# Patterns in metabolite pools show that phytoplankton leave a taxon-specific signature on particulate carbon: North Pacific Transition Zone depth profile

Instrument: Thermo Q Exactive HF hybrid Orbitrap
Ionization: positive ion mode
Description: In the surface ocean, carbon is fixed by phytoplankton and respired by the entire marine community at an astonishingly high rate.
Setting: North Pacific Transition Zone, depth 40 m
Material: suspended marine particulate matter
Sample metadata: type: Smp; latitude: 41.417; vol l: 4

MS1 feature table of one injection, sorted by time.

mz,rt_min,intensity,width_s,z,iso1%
227.139,9.57,6.2e4,9,-,-
336.613,9.57,6.1e4,27,-,-
439.211,9.57,5.5e4,40,-,-
172.097,9.57,5.4e4,36,-,-
115.749,9.57,5.0e4,8,-,-
336.181,9.57,4.8e4,51,-,-
195.113,9.57,4.1e4,9,-,-
210.112,9.57,4.1e4,6,-,-
224.128,9.58,1.9e5,66,-,-
270.148,9.58,9.8e4,14,-,-
138.091,9.58,8.8e4,13,-,-
237.091,9.58,8.7e4,7,-,-
204.087,9.58,5.1e4,11,-,-
109.102,9.58,4.2e4,9,-,-
177.058,9.60,1.0e5,18,-,-
223.977,9.60,1.0e5,53,-,-
135.110,9.60,5.9e4,10,-,-
191.093,9.60,5.2e4,5,-,-
299.160,9.60,4.4e4,7,-,-
121.032,9.61,1.4e5,22,-,-
122.071,9.61,1.2e5,9,-,-
211.300,9.61,1.1e5,13,-,-
212.895,9.61,1.1e5,8,-,-
408.175,9.61,1.1e5,22,-,-
161.100,9.61,8.4e4,13,-,-
310.140,9.61,7.6e4,12,-,-
142.098,9.61,5.7e4,8,-,-
91.095,9.61,5.6e4,5,-,-
108.081,9.61,4.9e4,6,-,-
137.071,9.61,4.7e4,7,-,-
164.082,9.61,4.7e4,9,-,-
162.043,9.61,4.5e4,6,-,-
141.031,9.61,4.5e4,5,-,-
176.128,9.63,3.2e5,12,-,-
94.066,9.63,2.1e5,57,-,-
252.144,9.63,9.1e4,10,-,-
89.035,9.63,7.6e4,28,-,-
192.138,9.63,4.7e4,28,-,-
200.103,9.63,4.5e4,5,-,-
199.181,9.63,4.5e4,7,-,-
234.134,9.63,4.3e4,4,-,-
134.117,9.63,4.1e4,6,-,-
292.014,9.64,2.6e5,142,-,-
277.199,9.64,5.4e4,8,-,-
169.097,9.64,5.1e4,6,-,-
209.019,9.64,4.6e4,4,-,-
124.040,9.66,1.2e5,24,-,-
188.092,9.66,4.9e4,11,-,-
230.113,9.66,4.2e4,6,-,-
113.000,9.67,3.3e5,10,-,-
187.037,9.67,2.8e5,9,-,-
152.047,9.67,7.3e4,7,-,-
230.150,9.67,7.1e4,12,-,-
153.102,9.67,6.2e4,4,-,-
759.014,9.67,5.2e4,9,-,-
188.128,9.67,4.2e4,5,-,-
64.017,9.70,2.6e5,98,-,-
170.048,9.72,7.9e4,7,-,-
246.097,9.73,3.1e5,13,-,-
159.076,9.73,2.3e5,10,-,-
128.071,9.73,1.1e5,18,-,-
214.127,9.73,7.1e4,52,-,-
145.061,9.75,9.9e4,10,-,-
279.159,9.75,5.6e4,75,-,-
182.094,9.76,2.5e5,12,-,-
134.901,9.76,1.2e5,5,-,-
104.107,9.76,1.1e5,33,-,-
135.130,9.79,3.0e5,7,-,-
62.019,9.79,2.8e5,6,-,-
113.108,9.79,1.8e5,20,-,-
134.964,9.79,1.6e5,9,-,-
200.008,9.79,1.2e5,23,-,-
135.163,9.81,2.7e5,6,-,-
120.024,9.81,2.0e5,10,-,-
189.123,9.82,3.8e5,12,-,-
61.011,9.82,2.5e5,9,-,-
65.023,9.82,1.3e5,7,-,-
95.050,9.82,1.2e5,24,-,-
163.133,9.82,1.0e5,14,-,-
447.691,9.82,6.9e4,17,-,-
131.711,9.84,3.3e5,8,-,-
132.495,9.84,3.1e5,9,-,-
122.071,9.84,9.9e4,18,-,-
266.223,9.84,9.5e4,15,-,-
245.186,9.85,1.5e5,12,-,-
229.155,9.87,1.1e5,14,-,-
87.045,9.87,9.5e4,7,-,-
191.111,9.87,8.3e4,31,-,-
120.066,9.88,2.2e5,12,-,-
227.526,9.88,1.5e5,13,-,-
233.125,9.88,1.3e5,5,-,-
256.082,9.88,9.2e4,14,-,-
365.207,9.88,8.0e4,8,-,-
73.065,9.88,8.0e4,12,-,-
151.042,9.90,3.3e5,14,-,-
91.055,9.90,2.4e5,34,-,-
139.018,9.90,1.7e5,17,-,-
147.044,9.90,1.7e5,14,-,-
95.024,9.90,1.5e5,69,-,-
578.275,9.90,8.4e4,15,-,-
121.065,9.90,7.9e4,12,-,-
112.051,9.90,7.4e4,11,-,-
425.177,9.90,7.4e4,7,-,-
187.127,9.90,6.2e4,11,-,-
172.181,9.91,8.1e4,9,-,-
118.066,9.93,3.2e5,146,-,-
119.050,9.93,2.1e5,22,-,-
127.016,9.93,1.5e5,9,-,-
210.160,9.93,9.7e4,12,-,-
187.108,9.93,8.7e4,11,-,-
230.140,9.93,8.2e4,12,-,-
186.160,9.93,6.2e4,10,-,-
88.040,9.93,6.1e4,7,-,-
135.102,9.94,2.2e5,148,-,-
71.061,9.94,9.6e4,13,-,-
85.077,9.94,6.0e4,7,-,-
213.094,9.96,2.6e5,21,-,-
356.280,9.96,5.7e4,6,-,-
102.075,9.96,4.5e4,7,-,-
144.085,9.97,8.1e4,5,-,-
111.067,9.97,7.8e4,8,-,-
145.061,9.99,1.7e5,15,-,-
170.093,9.99,1.2e5,6,-,-
296.606,9.99,7.7e4,7,-,-
216.063,9.99,6.3e4,7,-,-
592.204,9.99,6.3e4,7,-,-
228.196,9.99,6.2e4,7,-,-
184.108,10.00,3.7e5,9,-,-
156.984,10.00,1.1e5,25,-,-
136.087,10.00,8.2e4,6,-,-
131.070,10.02,2.5e5,21,-,-
123.092,10.02,9.3e4,11,-,-
86.061,10.02,8.3e4,12,-,-
147.100,10.04,1.6e5,12,-,-
232.988,10.04,8.7e4,6,-,-
130.086,10.04,8.4e4,13,-,-
445.055,10.04,7.3e4,11,-,-
151.098,10.05,1.1e5,7,-,-
223.064,10.08,1.9e5,13,-,-
84.058,10.08,1.1e5,9,-,-
708.076,10.10,1.0e5,5,-,-
227.529,10.11,1.6e5,8,-,-
163.110,10.11,1.4e5,13,-,-
88.022,10.13,2.0e5,7,-,-
157.170,10.13,1.6e5,35,-,-
554.557,10.13,8.9e4,13,-,-
74.019,10.13,7.8e4,9,-,-
227.525,10.14,1.8e5,10,-,-
65.023,10.14,1.5e5,9,-,-
718.023,10.14,1.1e5,31,-,-
147.114,10.16,2.7e5,8,-,-
139.042,10.16,1.0e5,11,-,-
135.164,10.17,3.4e5,11,-,-
272.134,10.17,2.7e5,8,-,-
134.082,10.17,2.2e5,16,-,-
134.933,10.17,2.2e5,5,-,-
60.082,10.17,1.6e5,13,-,-
87.045,10.19,2.6e5,11,-,-
303.155,10.19,2.1e5,13,-,-
88.064,10.19,1.9e5,65,-,-
242.223,10.20,1.2e5,15,-,-
88.040,10.20,9.1e4,5,-,-
182.094,10.22,1.5e5,8,-,-
185.128,10.22,1.3e5,7,-,-
161.092,10.23,2.5e5,10,-,-
181.170,10.23,1.0e5,36,-,-
139.123,10.23,9.0e4,37,-,-
81.045,10.23,8.0e4,31,-,-
166.098,10.25,1.4e5,38,-,-
239.139,10.25,1.0e5,23,-,-
292.014,10.25,9.8e4,18,-,-
130.086,10.25,8.2e4,26,-,-
230.140,10.25,6.1e4,18,-,-
163.098,10.25,5.5e4,28,-,-
96.056,10.25,4.7e4,30,-,-
122.097,10.25,4.6e4,26,-,-
174.113,10.26,2.6e5,15,-,-
170.092,10.26,1.0e5,7,-,-
174.043,10.26,9.2e4,10,-,-
100.113,10.26,8.6e4,15,-,-
151.098,10.26,6.0e4,30,-,-
126.075,10.26,4.3e4,18,-,-
87.056,10.26,4.0e4,13,-,-
147.100,10.28,1.7e5,20,-,-
144.066,10.28,5.2e4,12,-,-
73.065,10.28,4.6e4,33,-,-
172.181,10.28,4.4e4,26,-,-
282.279,10.29,7.5e4,17,-,-
156.077,10.29,6.9e4,12,-,-
227.529,10.29,5.7e4,31,-,-
831.103,10.29,5.3e4,7,-,-
96.081,10.29,3.9e4,14,-,-
720.020,10.31,6.7e4,38,-,-
207.124,10.31,5.7e4,34,-,-
241.155,10.31,4.9e4,30,-,-
153.077,10.31,4.0e4,12,-,-
106.087,10.32,1.2e5,21,-,-
225.207,10.32,5.0e4,35,-,-
121.032,10.32,4.7e4,10,-,-
212.895,10.34,6.4e4,17,-,-
191.070,10.34,6.0e4,9,-,-
147.076,10.34,4.8e4,12,-,-
142.086,10.34,4.7e4,18,-,-
257.150,10.34,4.1e4,15,-,-
211.300,10.35,7.4e4,17,-,-
229.122,10.35,5.3e4,10,-,-
165.102,10.35,5.1e4,9,-,-
313.176,10.35,4.5e4,20,-,-
158.154,10.35,4.3e4,17,-,-
200.092,10.35,4.0e4,6,-,-
168.069,10.37,2.8e5,15,-,-
234.077,10.37,5.9e4,10,-,-
195.122,10.37,5.0e4,20,-,-
210.160,10.38,7.5e4,37,-,-
79.022,10.38,6.7e4,11,-,-
63.064,10.38,6.4e4,26,-,-
152.071,10.38,6.0e4,13,-,-
111.067,10.38,5.1e4,35,-,-
245.143,10.38,4.7e4,6,-,-
270.148,10.38,4.0e4,16,-,-
211.867,10.38,4.0e4,15,-,-
208.133,10.38,4.0e4,15,-,-
423.183,10.40,5.9e4,12,-,-
365.208,10.40,3.9e4,20,-,-
149.071,10.41,1.5e5,8,-,-
215.103,10.41,5.2e4,19,-,-
187.108,10.41,5.0e4,13,-,-
189.124,10.43,1.7e5,8,-,-
175.108,10.43,1.2e5,9,-,-
166.136,10.43,6.2e4,20,-,-
139.087,10.43,6.1e4,35,-,-
103.039,10.43,5.8e4,9,-,-
234.041,10.43,5.8e4,49,-,-
189.113,10.43,4.4e4,32,-,-
124.076,10.43,4.0e4,35,-,-
755.096,10.43,4.0e4,7,-,-
122.060,10.43,3.9e4,12,-,-
143.154,10.46,9.8e4,21,-,-
199.181,10.46,4.6e4,31,-,-
87.045,10.47,1.9e5,8,-,-
97.029,10.47,1.3e5,8,-,-
101.060,10.47,6.7e4,10,-,-
167.154,10.47,4.3e4,32,-,-
90.055,10.49,2.1e5,5,-,-
93.055,10.49,1.2e5,8,-,-
163.060,10.49,9.5e4,9,-,-
85.029,10.49,8.7e4,10,-,-
152.128,10.49,6.8e4,15,-,-
98.061,10.49,5.5e4,13,-,-
149.117,10.49,4.2e4,31,-,-
163.079,10.50,3.1e5,8,1,14
151.059,10.50,4.0e4,7,-,-
709.572,10.50,3.9e4,5,-,-
266.160,10.52,1.3e5,8,-,-
130.123,10.52,1.3e5,19,-,-
170.058,10.52,6.0e4,10,-,-
475.551,10.52,4.4e4,12,-,-
136.022,10.52,3.9e4,31,-,-
158.118,10.54,3.8e5,7,1,6
132.138,10.54,5.2e4,39,-,-
193.134,10.54,4.7e4,33,-,-
200.103,10.54,4.0e4,8,-,-
116.071,10.55,2.7e5,11,-,-
361.161,10.55,2.4e5,10,1,25
385.129,10.55,7.5e4,14,-,-
246.181,10.55,4.6e4,17,-,-
230.150,10.55,4.0e4,21,-,-
419.053,10.55,3.9e4,9,-,-
146.058,10.57,6.1e4,9,-,-
190.144,10.58,4.7e4,8,-,-
100.040,10.60,9.1e4,9,-,-
218.114,10.60,6.2e4,13,-,-
135.078,10.60,5.5e4,7,-,-
118.123,10.61,1.9e5,65,-,-
130.050,10.61,6.9e4,10,-,-
248.124,10.61,4.3e4,8,-,-
148.097,10.63,2.8e5,10,-,-
116.107,10.63,1.8e5,11,-,-
171.065,10.63,5.2e4,7,-,-
207.098,10.63,4.7e4,13,-,-
261.145,10.63,4.4e4,17,-,-
126.103,10.64,3.8e5,4,-,-
103.087,10.64,3.4e5,4,-,-
85.077,10.64,3.2e5,4,-,-
73.077,10.64,3.2e5,4,-,-
130.098,10.64,2.9e5,4,-,-
113.108,10.64,2.4e5,23,-,-
117.103,10.64,1.9e5,8,-,-
166.086,10.64,1.9e5,4,-,-
127.087,10.64,1.7e5,4,-,-
140.082,10.64,1.6e5,4,-,-
102.067,10.64,1.6e5,7,-,-
117.066,10.64,1.6e5,4,-,-
144.113,10.64,1.6e5,6,-,-
144.102,10.64,1.4e5,4,-,-
121.032,10.64,1.4e5,5,-,-
89.071,10.64,1.3e5,9,-,-
115.087,10.64,1.2e5,7,-,-
131.082,10.64,1.2e5,13,-,-
154.097,10.64,1.2e5,5,-,-
75.056,10.64,1.1e5,7,-,-
160.097,10.64,1.1e5,6,-,-
142.098,10.64,1.0e5,5,-,-
123.092,10.64,1.0e5,41,-,-
168.113,10.64,9.5e4,7,-,-
150.103,10.64,9.2e4,4,-,-
177.125,10.64,9.1e4,8,-,-
112.051,10.64,8.7e4,8,-,-
128.082,10.64,8.6e4,7,-,-
136.086,10.64,8.1e4,5,-,-
152.071,10.64,6.7e4,5,-,-
373.016,10.64,6.5e4,19,-,-
152.118,10.64,6.5e4,6,-,-
140.118,10.64,5.3e4,18,-,-
141.102,10.64,4.9e4,14,-,-
157.026,10.64,4.8e4,10,-,-
60.057,10.64,4.5e4,17,-,-
173.092,10.64,4.2e4,12,-,-
247.166,10.66,1.6e5,28,-,-
174.088,10.66,6.2e4,12,-,-
396.046,10.66,3.9e4,32,-,-
129.139,10.68,5.3e4,10,-,-
344.041,10.69,2.1e5,44,-,-
108.081,10.69,1.9e5,8,-,-
289.041,10.69,1.8e5,43,-,-
286.045,10.69,4.7e4,30,-,-
498.058,10.71,1.1e5,20,-,-
189.124,10.71,6.9e4,10,-,-
198.087,10.71,5.0e4,8,-,-
444.556,10.71,4.7e4,8,-,-
450.048,10.72,3.8e5,39,-,-
554.557,10.72,2.6e5,25,-,-
363.553,10.72,1.8e5,30,-,-
524.561,10.72,7.2e4,8,-,-
582.557,10.72,7.1e4,6,1,54
419.053,10.72,6.9e4,12,-,-
502.052,10.72,6.8e4,28,-,-
415.558,10.72,5.6e4,32,-,-
609.556,10.72,4.8e4,28,-,-
421.049,10.72,4.1e4,22,-,-
443.058,10.74,2.1e5,24,-,-
578.562,10.74,1.6e5,24,-,-
470.558,10.74,1.5e5,10,-,-
607.559,10.74,1.1e5,33,-,-
368.546,10.74,8.8e4,22,-,-
176.092,10.74,7.9e4,9,-,-
343.042,10.74,6.3e4,17,-,-
529.552,10.74,4.5e4,6,-,-
447.551,10.74,4.0e4,12,-,-
416.556,10.76,2.1e5,25,-,-
310.550,10.76,2.0e5,37,-,-
473.554,10.76,1.6e5,23,-,-
223.063,10.76,7.0e4,7,-,-
446.553,10.76,6.5e4,21,-,-
612.053,10.76,4.5e4,20,-,-
166.053,10.77,2.0e5,8,-,-
208.119,10.77,1.7e5,6,-,-
138.091,10.77,4.5e4,5,-,-
338.549,10.77,4.0e4,12,-,-
288.182,10.79,3.7e5,5,-,-
337.051,10.79,3.2e5,33,-,-
389.056,10.79,3.1e5,45,-,-
366.549,10.79,3.1e5,24,-,-
169.028,10.79,2.0e5,10,-,-
558.051,10.79,1.6e5,34,1,31
397.044,10.79,1.3e5,42,-,-
550.562,10.79,1.3e5,23,-,-
871.578,10.79,1.2e5,24,-,-
452.045,10.79,1.1e5,34,-,-
604.564,10.79,8.1e4,9,-,-
549.564,10.79,6.5e4,17,-,-
523.561,10.79,5.8e4,29,-,-
126.038,10.79,4.8e4,6,-,-
553.558,10.80,3.6e5,25,-,-
713.566,10.80,3.6e5,25,-,-
715.564,10.80,3.0e5,16,-,-
115.123,10.80,2.7e5,4,-,-
708.074,10.80,2.6e5,35,-,-
711.569,10.80,2.4e5,25,-,-
555.555,10.80,2.1e5,29,-,-
85.077,10.80,1.9e5,4,-,-
821.070,10.80,1.9e5,38,1,24
869.081,10.80,1.8e5,22,-,-
269.125,10.80,1.7e5,4,-,-
710.571,10.80,1.3e5,25,-,-
160.108,10.80,1.3e5,5,-,-
183.161,10.80,1.3e5,5,-,-
232.044,10.80,1.2e5,45,-,-
124.006,10.80,1.1e5,9,-,-
155.010,10.80,1.0e5,6,-,-
108.057,10.80,1.0e5,5,-,-
877.569,10.80,1.0e5,15,-,-
146.081,10.80,8.6e4,6,-,-
309.551,10.80,8.2e4,28,-,-
815.079,10.80,6.9e4,32,-,-
172.108,10.80,6.8e4,17,-,-
254.198,10.80,4.7e4,6,-,-
315.543,10.80,4.4e4,22,-,-
794.568,10.80,4.0e4,10,-,-
137.107,10.80,4.0e4,32,-,-
